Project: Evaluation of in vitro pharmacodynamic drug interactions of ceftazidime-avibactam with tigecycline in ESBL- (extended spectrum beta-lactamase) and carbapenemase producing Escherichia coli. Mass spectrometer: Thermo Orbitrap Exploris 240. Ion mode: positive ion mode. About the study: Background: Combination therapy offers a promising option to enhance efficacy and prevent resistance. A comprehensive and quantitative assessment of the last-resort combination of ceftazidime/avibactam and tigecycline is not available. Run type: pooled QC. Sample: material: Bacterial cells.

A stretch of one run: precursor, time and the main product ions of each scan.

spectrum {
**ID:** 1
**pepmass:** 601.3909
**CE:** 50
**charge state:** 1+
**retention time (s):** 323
       MZ    Height
  70.0653        38
  72.0806        46
  84.0438        35
  84.0810        41
  86.0966       100
 138.1274        40
 211.1446        70
 228.1700        83
 449.6532        35
}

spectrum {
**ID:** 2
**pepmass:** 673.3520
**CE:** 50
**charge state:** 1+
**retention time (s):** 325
       MZ    Height
  88.1431        18
  90.6907        18
 138.7864        17
 228.3805        71
 228.4310       100
 346.6191        18
 543.2982        17
}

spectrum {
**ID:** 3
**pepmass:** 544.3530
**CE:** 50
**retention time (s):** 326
       MZ    Height
  70.0651        71
  72.0807        43
  74.9944        34
  84.0806        44
 103.1339        35
 125.0714        46
 127.0865        54
 210.1321        37
 211.1443        96
 227.8603        37
 228.1719       100
}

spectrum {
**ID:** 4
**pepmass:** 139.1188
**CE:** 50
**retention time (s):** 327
       MZ    Height
  44.0486         3
  47.0531        11
  74.0865        19
  92.1101       100
 139.1188         2
}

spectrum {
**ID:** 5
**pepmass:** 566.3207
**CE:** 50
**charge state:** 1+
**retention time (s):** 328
       MZ    Height
  68.6207        14
  70.0648        15
  72.0808        27
 118.3638        11
 159.1114        18
 228.3715        22
 228.4199       100
 228.4700        16
 228.5212        14
}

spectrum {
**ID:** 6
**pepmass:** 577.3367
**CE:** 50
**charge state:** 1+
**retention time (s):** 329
       MZ    Height
  72.0811        74
 120.0809        79
 228.1713       100
 457.6671        61
 522.6683        62
}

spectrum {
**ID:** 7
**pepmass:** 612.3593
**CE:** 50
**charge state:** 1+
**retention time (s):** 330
       MZ    Height
  70.0651        88
  72.0808        56
  86.0965        86
  90.0296        34
 159.1131       100
 314.6861        40
}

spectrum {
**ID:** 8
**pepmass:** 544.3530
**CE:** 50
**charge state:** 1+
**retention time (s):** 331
       MZ    Height
  70.0651       100
  84.0808        41
 130.1595        39
 132.0822        38
 263.8824        35
}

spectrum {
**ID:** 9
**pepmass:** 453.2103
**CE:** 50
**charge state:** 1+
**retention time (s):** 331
       MZ    Height
 141.8597        42
 368.9713        44
 409.1861        48
 453.2133       100
}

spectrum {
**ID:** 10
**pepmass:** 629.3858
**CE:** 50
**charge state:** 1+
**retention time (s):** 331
       MZ    Height
  70.0648        29
  76.5839        18
  94.5254        14
 129.0570        17
 174.7076        16
 216.4849        16
 228.3464        24
 228.4059       100
 228.4525        41
 228.5034        20
 264.4283        17
 369.7603        18
}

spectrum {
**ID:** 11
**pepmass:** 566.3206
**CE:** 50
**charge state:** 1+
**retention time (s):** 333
       MZ    Height
 124.1245       100
 158.1805        90
 164.0178        90
 411.6506        95
}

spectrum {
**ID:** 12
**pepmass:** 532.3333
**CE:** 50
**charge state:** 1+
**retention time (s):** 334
       MZ    Height
  70.0652       100
  72.0806        56
  77.9869        34
 101.0905        36
 116.0707        59
 463.6739        36
}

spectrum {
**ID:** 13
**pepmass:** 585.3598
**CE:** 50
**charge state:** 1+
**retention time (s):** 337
       MZ    Height
  64.1980        29
  70.0648        51
 112.6691        27
 114.3626        27
 188.9726        31
 226.1553        35
 228.4002        68
 228.4309       100
 327.4873        28
}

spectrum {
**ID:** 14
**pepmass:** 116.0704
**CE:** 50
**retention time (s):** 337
       MZ    Height
  70.0650       100
 116.0705        20
}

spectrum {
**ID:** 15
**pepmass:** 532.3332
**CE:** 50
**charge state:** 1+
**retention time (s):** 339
       MZ    Height
  70.0649        50
  94.7401        27
 215.2716        27
 228.3994        73
 228.4312       100
 230.7147        24
 347.5349        30
 503.0488        25
}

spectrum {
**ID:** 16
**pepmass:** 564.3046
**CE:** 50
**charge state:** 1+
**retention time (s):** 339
       MZ    Height
  70.0652       100
  72.0807        57
 156.8161        49
 544.2733        51
}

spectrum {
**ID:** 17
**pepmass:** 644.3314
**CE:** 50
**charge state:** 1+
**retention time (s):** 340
       MZ    Height
  71.7711        16
  78.3725        20
 115.7006        17
 141.5386        18
 185.5629        18
 228.4045       100
 228.4353        51
 307.3008        15
 316.8472        17
}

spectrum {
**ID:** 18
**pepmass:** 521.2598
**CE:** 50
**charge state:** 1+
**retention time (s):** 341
       MZ    Height
  86.0966        93
 300.9780        76
 379.6780       100
 380.0769        80
}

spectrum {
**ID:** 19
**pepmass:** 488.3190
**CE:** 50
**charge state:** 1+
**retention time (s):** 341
       MZ    Height
  70.0653        68
 118.0862       100
 254.1621        36
 304.7485        34
 353.2212        37
}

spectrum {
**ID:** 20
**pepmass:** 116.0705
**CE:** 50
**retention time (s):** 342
       MZ    Height
  70.0650       100
 116.0705        21
}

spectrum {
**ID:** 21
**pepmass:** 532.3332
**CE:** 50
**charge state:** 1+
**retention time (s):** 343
       MZ    Height
  67.9971        16
  70.0651        29
  70.2538        16
  90.6416        21
 129.6218        18
 163.4344        16
 223.3103        19
 228.3619        20
 228.4174       100
 238.2813        20
}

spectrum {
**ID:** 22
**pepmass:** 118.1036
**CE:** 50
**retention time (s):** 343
       MZ    Height
  58.0650        47
  59.0729       100
}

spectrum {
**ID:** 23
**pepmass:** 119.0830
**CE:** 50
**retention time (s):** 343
       MZ    Height
  58.0650        34
  59.0685        45
  59.0729        68
  60.0762       100
}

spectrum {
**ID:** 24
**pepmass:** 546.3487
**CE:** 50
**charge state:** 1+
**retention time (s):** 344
       MZ    Height
  70.0653       100
  92.0844        32
 214.8695        34
 485.4312        32
}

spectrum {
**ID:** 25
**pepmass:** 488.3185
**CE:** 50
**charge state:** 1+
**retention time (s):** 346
       MZ    Height
  54.6574        12
  70.0652        35
 118.0864        51
 228.4016       100
 228.4341        78
}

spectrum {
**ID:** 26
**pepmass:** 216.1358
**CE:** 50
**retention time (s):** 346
       MZ    Height
  70.0650       100
  71.0683        62
  72.0807         3
  73.0841         2
 116.0706         1
 117.0745         2
}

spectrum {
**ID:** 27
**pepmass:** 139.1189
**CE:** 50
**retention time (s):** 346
       MZ    Height
  47.0532        12
  70.9043         5
  74.0867        16
  92.1101       100
}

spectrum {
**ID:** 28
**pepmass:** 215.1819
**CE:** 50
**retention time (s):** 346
       MZ    Height
  70.0650       100
  72.0807         3
 116.0704         2
}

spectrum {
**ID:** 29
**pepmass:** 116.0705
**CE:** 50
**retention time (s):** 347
       MZ    Height
  70.0650       100
 116.0705        21
}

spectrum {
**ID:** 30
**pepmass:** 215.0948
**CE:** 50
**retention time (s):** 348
       MZ    Height
  70.0650       100
  72.0807         2
}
